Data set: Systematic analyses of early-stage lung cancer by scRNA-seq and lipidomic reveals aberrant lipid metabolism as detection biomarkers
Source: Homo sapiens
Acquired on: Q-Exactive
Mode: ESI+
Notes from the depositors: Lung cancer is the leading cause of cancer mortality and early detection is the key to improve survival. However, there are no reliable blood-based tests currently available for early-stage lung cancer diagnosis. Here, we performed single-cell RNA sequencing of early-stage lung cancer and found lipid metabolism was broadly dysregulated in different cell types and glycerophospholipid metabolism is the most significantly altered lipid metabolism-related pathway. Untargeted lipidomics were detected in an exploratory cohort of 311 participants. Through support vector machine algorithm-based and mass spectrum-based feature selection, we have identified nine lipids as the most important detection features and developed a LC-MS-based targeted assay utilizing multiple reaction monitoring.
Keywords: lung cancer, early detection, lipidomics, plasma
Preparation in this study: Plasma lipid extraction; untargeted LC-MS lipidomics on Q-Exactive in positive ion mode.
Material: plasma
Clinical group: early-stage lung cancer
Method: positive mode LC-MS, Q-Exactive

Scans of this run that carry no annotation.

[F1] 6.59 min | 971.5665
184.074 100
971.563 66
86.097 17
125.000 16
91.932 11

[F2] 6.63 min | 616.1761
616.178 100
557.165 43
498.151 30
91.932 13
337.236 7
59.061 4
340.422 4
324.036 3
154.106 3
121.839 3

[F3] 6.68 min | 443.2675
59.061 100
341.236 25
359.248 11
443.262 10
91.934 6
323.226 5

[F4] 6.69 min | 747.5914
747.594 100
91.931 14
481.331 4
184.074 4
407.298 3
83.067 3
555.069 3
663.044 3
348.725 2
480.799 2

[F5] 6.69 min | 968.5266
184.074 100
86.097 23
968.531 15
125.000 12
91.933 4

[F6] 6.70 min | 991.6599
184.073 100
86.097 24
125.000 11
104.108 4

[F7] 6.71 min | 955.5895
955.592 100
184.074 55
86.097 12
219.175 8
125.000 6
677.401 6
369.205 6
301.179 5
91.931 4
443.240 3

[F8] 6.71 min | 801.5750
341.236 100
443.268 43
359.247 36
323.225 29
342.240 10
415.272 8
397.262 6
444.272 5
663.525 5
755.572 5

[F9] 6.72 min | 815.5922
341.236 100
457.284 57
359.247 37
323.225 26
184.074 22
342.241 8
458.284 8
397.264 7
415.274 5
360.251 5

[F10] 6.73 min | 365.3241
365.324 100
99.063 13
81.053 3
88.113 2
63.042 1
347.314 1
91.932 1
125.011 1
77.876 1

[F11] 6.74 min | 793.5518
184.074 100
341.237 85
342.240 31
359.247 30
323.226 21
86.097 15
360.251 10
415.273 9
756.568 9
125.000 8

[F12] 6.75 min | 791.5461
341.236 100
359.247 34
323.225 29
184.074 23
415.273 14
342.240 10
755.572 9
397.263 8
433.239 8
681.535 7

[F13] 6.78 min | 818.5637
341.237 100
460.259 68
359.247 45
323.225 25
342.239 15
184.073 9
461.262 8
91.930 7
397.262 6
193.997 5

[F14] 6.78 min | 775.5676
399.296 100
361.281 64
151.001 29
169.012 24
665.557 23
184.073 22
400.299 18
739.596 16
343.272 13
133.035 11

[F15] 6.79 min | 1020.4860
184.074 100
86.097 23
1020.482 20
125.000 14
185.076 5

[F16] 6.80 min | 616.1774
616.178 100
557.165 43
498.151 33
558.170 9
499.153 8
337.235 2
497.145 2

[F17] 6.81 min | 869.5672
341.237 100
511.259 57
91.930 36
359.247 34
323.225 32
184.073 30
397.263 28
86.097 18
512.259 7
342.240 7

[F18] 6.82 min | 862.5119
184.074 100
86.097 15
862.514 12
125.000 10

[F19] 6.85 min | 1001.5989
643.293 100
184.074 20
644.296 17
259.170 14
86.097 5

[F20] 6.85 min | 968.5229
184.074 100
86.097 22
968.530 14
125.000 14
185.077 4

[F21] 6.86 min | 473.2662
59.061 100
135.024 14
401.284 14
91.930 10
153.034 9
123.024 4

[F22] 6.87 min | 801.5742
341.237 100
443.268 46
359.247 34
323.225 28
415.273 9
342.240 9
397.264 8
444.272 6
663.523 5
755.571 4

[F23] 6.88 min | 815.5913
341.237 100
457.285 45
359.247 38
323.225 23
184.074 20
342.240 8
415.273 6
397.262 5
86.097 5
458.287 5

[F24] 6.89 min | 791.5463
341.236 100
359.247 34
184.074 30
323.225 24
415.273 14
342.240 9
433.239 8
397.263 8
755.573 8
663.524 6

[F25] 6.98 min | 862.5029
184.074 100
86.097 19
804.518 13
91.930 9
125.000 9
538.256 5

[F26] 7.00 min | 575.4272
575.429 100
91.932 13
59.061 9
186.965 8
73.029 6
99.973 5

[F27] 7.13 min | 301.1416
301.142 100
106.066 7
91.930 7
102.092 1

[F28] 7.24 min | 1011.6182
1011.619 100
219.174 35
184.074 18
86.097 6
91.933 5
335.212 5
220.179 4
802.808 4
650.524 4
192.978 4

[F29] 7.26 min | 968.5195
184.074 100
86.097 21
125.000 12

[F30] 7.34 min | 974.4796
184.073 100
86.097 26
91.933 26
125.000 14
974.478 7
